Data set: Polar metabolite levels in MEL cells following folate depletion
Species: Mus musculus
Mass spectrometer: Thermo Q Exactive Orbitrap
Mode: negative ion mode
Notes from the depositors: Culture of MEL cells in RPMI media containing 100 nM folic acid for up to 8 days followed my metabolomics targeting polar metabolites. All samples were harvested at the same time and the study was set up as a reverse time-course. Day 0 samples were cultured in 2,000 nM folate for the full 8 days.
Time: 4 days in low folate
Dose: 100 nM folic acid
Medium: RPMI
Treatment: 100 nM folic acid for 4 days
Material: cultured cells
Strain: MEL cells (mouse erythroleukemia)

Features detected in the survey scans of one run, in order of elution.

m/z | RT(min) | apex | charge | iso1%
424.077 | 11.13 | 5.2e4 | - | -
505.694 | 11.13 | 5.1e4 | - | -
113.036 | 11.13 | 4.9e4 | - | -
602.999 | 11.13 | 4.6e4 | - | -
546.504 | 11.17 | 3.9e5 | 2 | 44
135.025 | 11.17 | 2.1e5 | - | -
439.098 | 11.17 | 1.8e5 | - | -
172.002 | 11.17 | 1.7e5 | - | -
554.494 | 11.17 | 1.0e5 | - | -
226.997 | 11.17 | 7.8e4 | - | -
347.061 | 11.17 | 7.6e4 | - | -
284.066 | 11.17 | 5.5e4 | - | -
387.035 | 11.17 | 4.0e4 | - | -
390.983 | 11.17 | 3.6e4 | - | -
282.523 | 11.21 | 3.2e5 | 2 | 32
135.035 | 11.21 | 1.5e5 | - | -
323.030 | 11.21 | 9.5e4 | - | -
533.207 | 11.21 | 6.9e4 | - | -
330.962 | 11.21 | 4.2e4 | - | -
90.028 | 11.21 | 3.6e4 | - | -
519.192 | 11.23 | 7.5e4 | - | -
415.038 | 11.25 | 4.5e5 | 1 | 16
211.002 | 11.25 | 4.4e5 | - | -
349.023 | 11.25 | 2.9e5 | - | -
587.033 | 11.25 | 2.6e5 | - | -
96.978 | 11.25 | 2.4e5 | - | -
272.001 | 11.25 | 1.4e5 | - | -
304.983 | 11.25 | 1.4e5 | - | -
309.993 | 11.25 | 1.3e5 | - | -
419.025 | 11.25 | 1.3e5 | - | -
105.936 | 11.25 | 1.2e5 | - | -
152.987 | 11.25 | 1.1e5 | - | -
456.994 | 11.25 | 1.1e5 | - | -
390.956 | 11.25 | 8.2e4 | - | -
157.012 | 11.25 | 7.6e4 | - | -
348.027 | 11.25 | 6.6e4 | - | -
473.171 | 11.25 | 6.2e4 | - | -
382.040 | 11.25 | 6.1e4 | - | -
424.056 | 11.25 | 5.7e4 | - | -
317.100 | 11.25 | 5.6e4 | - | -
129.039 | 11.25 | 5.6e4 | - | -
112.041 | 11.25 | 5.5e4 | - | -
182.059 | 11.25 | 4.9e4 | - | -
233.031 | 11.25 | 4.8e4 | - | -
94.984 | 11.25 | 4.3e4 | - | -
182.997 | 11.25 | 4.2e4 | - | -
316.036 | 11.25 | 3.6e4 | - | -
310.990 | 11.29 | 4.8e5 | - | -
309.507 | 11.29 | 4.8e5 | 2 | 19
390.038 | 11.29 | 3.9e5 | - | -
425.040 | 11.29 | 3.8e5 | - | -
135.025 | 11.29 | 2.2e5 | - | -
388.967 | 11.29 | 2.0e5 | - | -
406.033 | 11.29 | 1.7e5 | - | -
228.997 | 11.29 | 1.5e5 | - | -
389.018 | 11.29 | 1.5e5 | - | -
362.052 | 11.29 | 1.4e5 | - | -
239.004 | 11.29 | 1.0e5 | - | -
328.938 | 11.29 | 9.4e4 | - | -
424.043 | 11.29 | 8.6e4 | - | -
381.032 | 11.29 | 8.5e4 | - | -
135.072 | 11.29 | 8.1e4 | - | -
351.039 | 11.29 | 8.1e4 | - | -
207.005 | 11.29 | 7.8e4 | - | -
620.024 | 11.29 | 7.8e4 | - | -
346.949 | 11.29 | 7.6e4 | - | -
96.985 | 11.29 | 7.2e4 | - | -
190.013 | 11.29 | 6.5e4 | - | -
247.047 | 11.29 | 6.0e4 | - | -
73.030 | 11.29 | 5.8e4 | - | -
129.092 | 11.29 | 5.7e4 | - | -
406.045 | 11.29 | 4.1e4 | - | -
536.069 | 11.29 | 3.5e4 | - | -
326.975 | 11.29 | 3.5e4 | - | -
187.098 | 11.29 | 3.5e4 | - | -
319.045 | 11.33 | 3.2e5 | - | -
323.077 | 11.33 | 8.7e4 | - | -
160.950 | 11.33 | 8.1e4 | - | -
104.036 | 11.33 | 6.6e4 | - | -
143.072 | 11.33 | 6.5e4 | - | -
135.082 | 11.33 | 5.7e4 | - | -
135.039 | 11.33 | 4.9e4 | - | -
332.063 | 11.33 | 3.4e4 | - | -
127.040 | 11.33 | 3.1e4 | - | -
288.997 | 11.33 | 2.9e4 | - | -
303.084 | 11.36 | 1.9e5 | - | -
318.061 | 11.36 | 1.6e5 | - | -
175.035 | 11.36 | 1.6e5 | - | -
262.964 | 11.36 | 1.1e5 | - | -
380.017 | 11.36 | 7.8e4 | - | -
112.012 | 11.36 | 7.7e4 | - | -
171.103 | 11.36 | 5.7e4 | - | -
287.100 | 11.36 | 4.7e4 | - | -
136.964 | 11.36 | 4.1e4 | - | -
467.046 | 11.40 | 3.1e5 | 1 | 16
357.001 | 11.40 | 2.8e5 | - | -
132.031 | 11.40 | 2.6e5 | - | -
199.002 | 11.40 | 2.3e5 | - | -
400.995 | 11.40 | 1.0e5 | - | -
378.983 | 11.40 | 8.3e4 | - | -
113.000 | 11.40 | 7.1e4 | - | -
281.005 | 11.40 | 7.0e4 | - | -
475.032 | 11.40 | 6.5e4 | - | -
263.042 | 11.40 | 6.0e4 | - | -
131.072 | 11.40 | 4.1e4 | - | -
146.025 | 11.40 | 3.8e4 | - | -
309.174 | 11.40 | 3.8e4 | - | -
519.054 | 11.42 | 2.2e5 | - | -
347.004 | 11.44 | 4.5e5 | - | -
175.036 | 11.44 | 4.1e5 | - | -
328.993 | 11.44 | 2.1e5 | - | -
445.017 | 11.44 | 1.8e5 | - | -
435.056 | 11.44 | 1.7e5 | - | -
340.969 | 11.44 | 1.5e5 | - | -
160.963 | 11.44 | 1.5e5 | - | -
365.014 | 11.44 | 1.1e5 | - | -
415.006 | 11.44 | 1.0e5 | - | -
359.004 | 11.44 | 1.0e5 | - | -
259.037 | 11.44 | 9.0e4 | - | -
428.086 | 11.44 | 8.4e4 | - | -
136.964 | 11.44 | 7.7e4 | - | -
451.051 | 11.44 | 6.8e4 | - | -
259.035 | 11.44 | 6.1e4 | - | -
447.065 | 11.44 | 5.9e4 | - | -
395.025 | 11.44 | 5.1e4 | - | -
220.984 | 11.44 | 5.0e4 | - | -
156.067 | 11.44 | 4.9e4 | - | -
177.041 | 11.44 | 3.9e4 | - | -
535.086 | 11.48 | 4.1e5 | 2 | 48
332.022 | 11.48 | 2.6e5 | - | -
232.953 | 11.48 | 2.5e5 | - | -
377.014 | 11.48 | 2.4e5 | - | -
186.047 | 11.48 | 1.6e5 | - | -
288.960 | 11.48 | 1.3e5 | - | -
206.968 | 11.48 | 9.7e4 | - | -
356.389 | 11.48 | 9.3e4 | - | -
589.111 | 11.48 | 8.4e4 | - | -
337.001 | 11.48 | 6.9e4 | - | -
366.939 | 11.48 | 6.2e4 | - | -
310.931 | 11.48 | 5.5e4 | - | -
135.037 | 11.48 | 5.0e4 | - | -
254.992 | 11.48 | 4.5e4 | - | -
241.059 | 11.48 | 4.1e4 | - | -
252.925 | 11.48 | 3.8e4 | - | -
90.028 | 11.48 | 3.5e4 | - | -
471.079 | 11.48 | 3.4e4 | - | -
402.013 | 11.52 | 4.3e5 | 1 | 8
361.019 | 11.52 | 3.8e5 | 1 | 10
349.056 | 11.52 | 3.4e5 | 1 | 8
371.540 | 11.52 | 2.1e5 | - | -
744.089 | 11.52 | 1.6e5 | 1 | 26
226.943 | 11.52 | 1.3e5 | - | -
275.089 | 11.52 | 1.1e5 | - | -
241.013 | 11.52 | 1.0e5 | - | -
125.025 | 11.52 | 7.3e4 | - | -
399.962 | 11.52 | 6.6e4 | - | -
549.134 | 11.52 | 6.0e4 | - | -
393.050 | 11.52 | 5.7e4 | - | -
336.328 | 11.52 | 4.8e4 | - | -
395.084 | 11.52 | 4.2e4 | - | -
126.020 | 11.52 | 3.9e4 | - | -
282.963 | 11.52 | 3.3e4 | - | -
137.987 | 11.52 | 3.2e4 | - | -
263.005 | 11.52 | 3.1e4 | - | -
211.098 | 11.52 | 3.0e4 | - | -
166.055 | 11.56 | 2.5e5 | - | -
115.077 | 11.56 | 7.3e4 | - | -
401.059 | 11.56 | 6.7e4 | - | -
166.023 | 11.56 | 6.6e4 | - | -
127.052 | 11.56 | 4.4e4 | - | -
159.067 | 11.56 | 3.9e4 | - | -
138.942 | 11.56 | 3.8e4 | - | -
305.052 | 11.56 | 3.7e4 | - | -
157.051 | 11.56 | 3.5e4 | - | -
175.062 | 11.56 | 3.3e4 | - | -
187.098 | 11.56 | 3.3e4 | - | -
261.074 | 11.60 | 2.7e5 | - | -
271.058 | 11.60 | 1.2e5 | - | -
125.901 | 11.60 | 1.1e5 | - | -
243.063 | 11.60 | 9.5e4 | - | -
258.922 | 11.60 | 7.3e4 | - | -
189.005 | 11.60 | 6.2e4 | - | -
369.058 | 11.60 | 5.6e4 | - | -
487.202 | 11.60 | 5.5e4 | - | -
501.218 | 11.60 | 5.4e4 | 1 | 40
201.136 | 11.60 | 4.8e4 | - | -
114.937 | 11.60 | 4.8e4 | - | -
288.132 | 11.60 | 4.7e4 | - | -
144.031 | 11.60 | 4.5e4 | - | -
197.959 | 11.60 | 4.0e4 | - | -
130.015 | 11.60 | 3.6e4 | - | -
238.021 | 11.60 | 3.5e4 | - | -
257.968 | 11.60 | 3.4e4 | - | -
440.073 | 11.60 | 3.4e4 | - | -
175.015 | 11.60 | 3.1e4 | - | -
126.056 | 11.60 | 2.7e4 | - | -
272.993 | 11.60 | 2.7e4 | - | -
385.064 | 11.64 | 4.0e5 | 1 | 14
351.058 | 11.64 | 2.5e5 | 1 | 15
170.997 | 11.64 | 8.2e4 | - | -
226.997 | 11.64 | 8.0e4 | - | -
295.032 | 11.64 | 6.7e4 | - | -
132.868 | 11.64 | 5.0e4 | - | -
188.940 | 11.64 | 5.0e4 | - | -
188.021 | 11.64 | 4.0e4 | - | -
380.049 | 11.64 | 3.2e4 | - | -
174.963 | 11.64 | 3.0e4 | - | -
146.025 | 11.64 | 2.8e4 | - | -
233.031 | 11.64 | 2.6e4 | - | -
155.072 | 11.64 | 2.6e4 | - | -
118.999 | 11.67 | 3.9e5 | - | -
431.101 | 11.67 | 2.5e5 | - | -
643.121 | 11.67 | 7.0e4 | - | -
154.948 | 11.67 | 6.1e4 | - | -
432.085 | 11.67 | 5.3e4 | - | -
158.945 | 11.67 | 4.8e4 | - | -
321.056 | 11.67 | 4.2e4 | - | -
173.083 | 11.67 | 3.9e4 | - | -
127.040 | 11.67 | 3.9e4 | - | -
142.999 | 11.67 | 3.7e4 | - | -
242.962 | 11.67 | 3.4e4 | - | -
304.080 | 11.67 | 2.9e4 | - | -
122.968 | 11.71 | 1.1e5 | - | -
125.900 | 11.71 | 1.0e5 | - | -
149.010 | 11.71 | 7.8e4 | - | -
253.003 | 11.71 | 6.9e4 | - | -
468.961 | 11.71 | 5.1e4 | - | -
116.929 | 11.71 | 2.7e4 | - | -
390.983 | 11.75 | 3.9e5 | 1 | 17
389.987 | 11.75 | 1.1e5 | - | -
338.067 | 11.75 | 8.0e4 | - | -
288.085 | 11.75 | 6.6e4 | - | -
294.030 | 11.75 | 5.9e4 | - | -
254.016 | 11.75 | 5.6e4 | - | -
762.102 | 11.75 | 5.5e4 | - | -
509.933 | 11.75 | 4.4e4 | - | -
118.051 | 11.75 | 2.9e4 | - | -
518.087 | 11.77 | 5.8e4 | 1 | 14
487.953 | 11.79 | 4.2e5 | 1 | 22
312.009 | 11.79 | 4.2e5 | - | -
252.478 | 11.79 | 3.1e5 | 2 | 21
487.967 | 11.79 | 1.1e5 | - | -
359.044 | 11.79 | 9.5e4 | - | -
300.048 | 11.79 | 9.0e4 | - | -
521.941 | 11.79 | 6.1e4 | - | -
107.934 | 11.79 | 5.6e4 | - | -
374.999 | 11.79 | 5.3e4 | - | -
72.970 | 11.79 | 4.2e4 | - | -
154.015 | 11.79 | 4.0e4 | - | -
158.926 | 11.79 | 3.2e4 | - | -
100.988 | 11.79 | 3.1e4 | - | -
110.036 | 11.79 | 3.0e4 | - | -
336.900 | 11.79 | 2.9e4 | - | -
503.931 | 11.79 | 2.8e4 | - | -
405.074 | 11.83 | 4.2e5 | 1 | 16
90.972 | 11.83 | 3.9e5 | - | -
380.545 | 11.83 | 2.2e5 | - | -
96.978 | 11.83 | 2.1e5 | - | -
359.003 | 11.83 | 2.1e5 | - | -
187.025 | 11.83 | 1.7e5 | - | -
244.471 | 11.83 | 1.5e5 | - | -
356.977 | 11.83 | 1.2e5 | - | -
338.006 | 11.83 | 1.1e5 | - | -
274.058 | 11.83 | 9.9e4 | - | -
306.051 | 11.83 | 8.7e4 | - | -
143.035 | 11.83 | 7.6e4 | - | -
256.978 | 11.83 | 6.9e4 | - | -
743.192 | 11.83 | 6.4e4 | - | -
206.031 | 11.83 | 4.6e4 | - | -
323.063 | 11.83 | 4.2e4 | - | -
250.948 | 11.83 | 4.1e4 | - | -
381.046 | 11.83 | 4.1e4 | - | -
174.955 | 11.83 | 4.0e4 | - | -
371.091 | 11.83 | 3.8e4 | - | -
154.960 | 11.83 | 3.8e4 | - | -
211.035 | 11.83 | 3.3e4 | - | -
407.987 | 11.83 | 3.3e4 | - | -
322.931 | 11.87 | 2.4e5 | - | -
226.943 | 11.87 | 9.2e4 | - | -
549.549 | 11.87 | 8.8e4 | 2 | 62
166.044 | 11.87 | 8.2e4 | - | -
334.959 | 11.87 | 7.3e4 | - | -
731.108 | 11.87 | 5.3e4 | - | -
148.965 | 11.87 | 5.2e4 | - | -
94.984 | 11.87 | 4.6e4 | - | -
168.013 | 11.87 | 4.3e4 | - | -
278.003 | 11.87 | 4.2e4 | - | -
140.036 | 11.87 | 3.7e4 | - | -
677.096 | 11.87 | 2.9e4 | - | -
187.062 | 11.87 | 2.6e4 | - | -
452.084 | 11.91 | 2.9e5 | 1 | 16
236.024 | 11.91 | 2.4e5 | - | -
655.113 | 11.91 | 1.4e5 | 1 | 28
225.538 | 11.91 | 1.2e5 | - | -
649.100 | 11.91 | 1.1e5 | 1 | 26
636.134 | 11.91 | 7.9e4 | - | -
307.570 | 11.91 | 5.8e4 | - | -
203.057 | 11.91 | 5.1e4 | - | -
671.085 | 11.91 | 4.9e4 | - | -
315.002 | 11.91 | 4.6e4 | - | -
304.554 | 11.91 | 3.0e4 | - | -
275.089 | 11.95 | 2.3e5 | - | -
308.979 | 11.95 | 1.8e5 | - | -
278.999 | 11.95 | 1.5e5 | - | -
210.034 | 11.95 | 1.1e5 | - | -
203.044 | 11.95 | 9.8e4 | - | -
610.117 | 11.95 | 8.6e4 | - | -
667.069 | 11.95 | 8.3e4 | - | -
709.127 | 11.95 | 7.5e4 | - | -
175.033 | 11.95 | 7.0e4 | - | -
304.062 | 11.95 | 6.6e4 | - | -
272.090 | 11.95 | 6.3e4 | - | -
276.073 | 11.95 | 5.8e4 | - | -
333.030 | 11.95 | 5.0e4 | - | -
235.027 | 11.95 | 4.8e4 | - | -
267.036 | 11.95 | 3.9e4 | - | -
211.098 | 11.95 | 3.8e4 | - | -
338.050 | 11.95 | 3.7e4 | - | -
248.974 | 11.95 | 2.9e4 | - | -
189.041 | 11.95 | 2.7e4 | - | -
152.535 | 11.99 | 8.1e4 | - | -
155.072 | 11.99 | 2.8e4 | - | -
281.016 | 12.02 | 2.4e5 | - | -
293.535 | 12.02 | 2.2e5 | 2 | 23
558.041 | 12.02 | 8.7e4 | 2 | 64
138.988 | 12.02 | 5.7e4 | - | -
290.947 | 12.02 | 5.2e4 | - | -
113.036 | 12.02 | 4.5e4 | - | -
554.126 | 12.02 | 4.1e4 | - | -
110.970 | 12.02 | 4.0e4 | - | -
610.061 | 12.02 | 3.8e4 | - | -
163.062 | 12.02 | 3.6e4 | - | -
160.026 | 12.02 | 3.3e4 | - | -
102.020 | 12.02 | 2.9e4 | - | -
247.058 | 12.06 | 5.2e5 | 1 | 10
261.073 | 12.06 | 3.6e5 | 1 | 11
270.940 | 12.06 | 3.4e5 | - | -
287.954 | 12.06 | 3.0e5 | - | -
209.977 | 12.06 | 2.6e5 | - | -
463.968 | 12.06 | 1.7e5 | - | -
232.010 | 12.06 | 1.6e5 | - | -
366.928 | 12.06 | 1.3e5 | - | -
89.992 | 12.06 | 1.3e5 | - | -
349.043 | 12.06 | 1.2e5 | - | -
289.950 | 12.06 | 1.1e5 | - | -
229.047 | 12.06 | 1.1e5 | - | -
348.918 | 12.06 | 1.0e5 | - | -
132.995 | 12.06 | 9.2e4 | - | -
269.943 | 12.06 | 8.7e4 | - | -
314.947 | 12.06 | 6.5e4 | - | -
90.993 | 12.06 | 4.0e4 | - | -
235.171 | 12.06 | 3.6e4 | - | -
505.461 | 12.06 | 3.3e4 | - | -
542.929 | 12.10 | 2.3e5 | - | -
96.978 | 12.10 | 2.0e5 | - | -
264.943 | 12.10 | 1.9e5 | - | -
512.925 | 12.10 | 7.4e4 | - | -
505.436 | 12.10 | 4.9e4 | - | -
252.915 | 12.10 | 4.6e4 | - | -
158.010 | 12.10 | 3.7e4 | - | -
144.946 | 12.10 | 3.6e4 | - | -
146.025 | 12.10 | 3.5e4 | - | -
534.937 | 12.10 | 3.4e4 | - | -
441.182 | 12.10 | 3.1e4 | - | -
200.994 | 12.14 | 3.9e5 | - | -
414.973 | 12.14 | 3.3e5 | - | -
240.978 | 12.14 | 3.0e5 | - | -
259.951 | 12.14 | 2.7e5 | - | -
501.936 | 12.14 | 2.6e5 | - | -
359.990 | 12.14 | 2.4e5 | - | -
111.020 | 12.14 | 2.1e5 | - | -
518.958 | 12.14 | 1.9e5 | 1 | 22
417.023 | 12.14 | 1.8e5 | - | -
535.885 | 12.14 | 1.7e5 | - | -
526.912 | 12.14 | 1.6e5 | - | -
258.976 | 12.14 | 1.5e5 | - | -
306.999 | 12.14 | 1.4e5 | - | -
282.954 | 12.14 | 1.4e5 | - | -
174.938 | 12.14 | 1.4e5 | - | -
522.942 | 12.14 | 1.2e5 | - | -
267.439 | 12.14 | 1.2e5 | - | -
304.983 | 12.14 | 1.1e5 | - | -
500.962 | 12.14 | 1.0e5 | - | -
542.890 | 12.14 | 9.8e4 | - | -
429.950 | 12.14 | 9.2e4 | - | -
320.978 | 12.14 | 8.9e4 | - | -
171.140 | 12.14 | 8.8e4 | - | -
253.463 | 12.14 | 8.0e4 | - | -
253.218 | 12.14 | 7.8e4 | - | -
735.936 | 12.14 | 7.7e4 | - | -
339.201 | 12.14 | 7.7e4 | - | -
502.437 | 12.14 | 7.4e4 | - | -
120.743 | 12.14 | 6.9e4 | - | -
157.087 | 12.14 | 6.9e4 | - | -
440.943 | 12.14 | 6.6e4 | - | -
398.957 | 12.14 | 6.4e4 | - | -
586.937 | 12.14 | 6.1e4 | - | -
74.994 | 12.14 | 6.0e4 | - | -
490.949 | 12.14 | 5.9e4 | - | -
372.985 | 12.14 | 5.9e4 | - | -
